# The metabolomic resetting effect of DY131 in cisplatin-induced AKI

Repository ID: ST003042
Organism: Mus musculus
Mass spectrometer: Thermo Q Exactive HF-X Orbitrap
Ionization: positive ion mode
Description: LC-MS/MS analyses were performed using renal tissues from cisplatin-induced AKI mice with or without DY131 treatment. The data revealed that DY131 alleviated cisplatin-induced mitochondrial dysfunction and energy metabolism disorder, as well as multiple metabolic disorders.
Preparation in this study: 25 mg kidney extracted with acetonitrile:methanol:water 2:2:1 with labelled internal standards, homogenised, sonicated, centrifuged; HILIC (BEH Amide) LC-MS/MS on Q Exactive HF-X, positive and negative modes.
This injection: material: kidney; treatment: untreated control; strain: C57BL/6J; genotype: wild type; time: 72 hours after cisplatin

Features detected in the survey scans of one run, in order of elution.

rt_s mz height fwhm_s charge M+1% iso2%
271 280.1 8.1e4 7 - - -
271 541.3 6.6e4 5 - - -
271 255.2 6.5e4 9 - - -
271 326.1 5.3e4 4 - - -
271 236.1 3.2e4 17 - - -
272 302.1 3.2e4 8 - - -
272 498.3 1.8e5 4 - - -
273 623.3 7.7e4 4 - - -
273 239.1 2.9e4 14 - - -
273 484.3 2.9e4 4 - - -
273 225.2 2.4e4 17 - - -
273 260.2 2.2e4 4 - - -
273 421.2 2.2e4 7 - - -
274 129.1 2.9e5 21 - - -
274 302.2 1.8e5 7 - - -
274 503.2 1.1e5 5 - - -
274 237.1 9.8e4 7 - - -
274 249.1 6.8e4 4 - - -
274 339.3 3.0e4 4 - - -
274 205.1 1.6e4 6 - - -
274 393.2 1.6e4 6 - - -
275 156.1 2.4e5 45 - - -
275 187.1 6.6e4 23 - - -
275 204.1 6.0e4 12 - - -
275 210.1 3.8e4 16 - - -
275 160.1 3.6e4 8 - - -
275 274.2 3.1e4 6 - - -
276 310.2 3.0e5 4 1 22 -
276 140.0 1.7e5 17 - - -
276 83.1 1.7e5 13 - - -
276 182.0 1.7e5 18 - - -
276 199.0 1.4e5 18 - - -
276 238.1 8.9e4 6 - - -
276 215.0 5.9e4 10 - - -
276 245.1 3.8e4 18 - - -
276 260.1 3.6e4 17 - - -
276 336.1 1.7e4 7 - - -
277 555.3 1.4e5 4 - - -
277 313.3 1.2e5 4 1 19 -
277 573.3 7.4e4 4 - - -
277 200.0 4.7e4 17 - - -
278 231.1 2.4e5 8 - - -
278 191.1 2.0e5 5 - - -
278 807.6 1.6e5 7 1 61 -
278 288.0 1.1e5 9 - - -
278 758.6 1.0e5 7 - - -
278 326.2 3.9e4 3 - - -
279 224.1 1.7e5 10 - - -
279 625.4 2.4e4 6 - - -
280 96.0 1.4e5 25 - - -
280 318.2 7.3e4 6 - - -
280 82.1 5.2e4 21 - - -
280 77.0 4.9e4 5 - - -
280 241.1 4.7e4 14 - - -
280 645.3 4.1e4 6 - - -
281 256.1 2.2e5 5 1 21 -
281 203.1 4.1e4 7 - - -
281 219.1 3.7e4 10 - - -
281 339.0 3.5e4 10 - - -
281 623.3 3.1e4 5 - - -
281 386.1 1.9e4 13 - - -
282 213.1 2.4e5 8 - - -
282 175.0 1.1e5 10 - - -
283 172.1 1.4e5 7 - - -
283 226.2 1.3e5 12 - - -
283 252.2 8.5e4 8 - - -
283 264.1 6.0e4 11 - - -
283 283.1 5.2e4 7 - - -
283 359.1 4.0e4 4 - - -
283 621.3 2.7e4 4 - - -
284 107.0 1.7e5 5 - - -
284 131.0 1.6e5 5 - - -
284 792.6 1.5e5 5 - - -
284 149.1 1.0e5 5 - - -
284 807.6 9.0e4 5 - - -
284 225.1 7.2e4 17 - - -
284 253.2 6.9e4 5 - - -
284 209.2 3.8e4 11 - - -
285 84.1 3.3e5 33 - - -
285 251.1 1.4e5 4 - - -
285 91.1 1.0e5 5 - - -
285 242.1 8.3e4 6 - - -
285 294.1 7.5e4 4 - - -
285 295.1 5.7e4 14 - - -
285 80.0 4.8e4 48 - - -
285 215.1 4.1e4 5 - - -
285 273.1 3.7e4 4 - - -
285 109.1 3.6e4 13 - - -
286 199.1 2.9e5 6 - - -
286 163.1 2.8e5 6 - - -
286 155.0 2.7e5 4 - - -
286 186.1 1.9e5 8 - - -
286 259.1 1.2e5 4 - - -
286 200.1 8.3e4 5 - - -
286 320.1 8.0e4 8 - - -
286 275.0 7.8e4 4 - - -
286 183.1 7.6e4 5 - - -
286 316.0 5.4e4 4 - - -
286 198.1 4.2e4 15 - - -
286 337.1 4.0e4 6 - - -
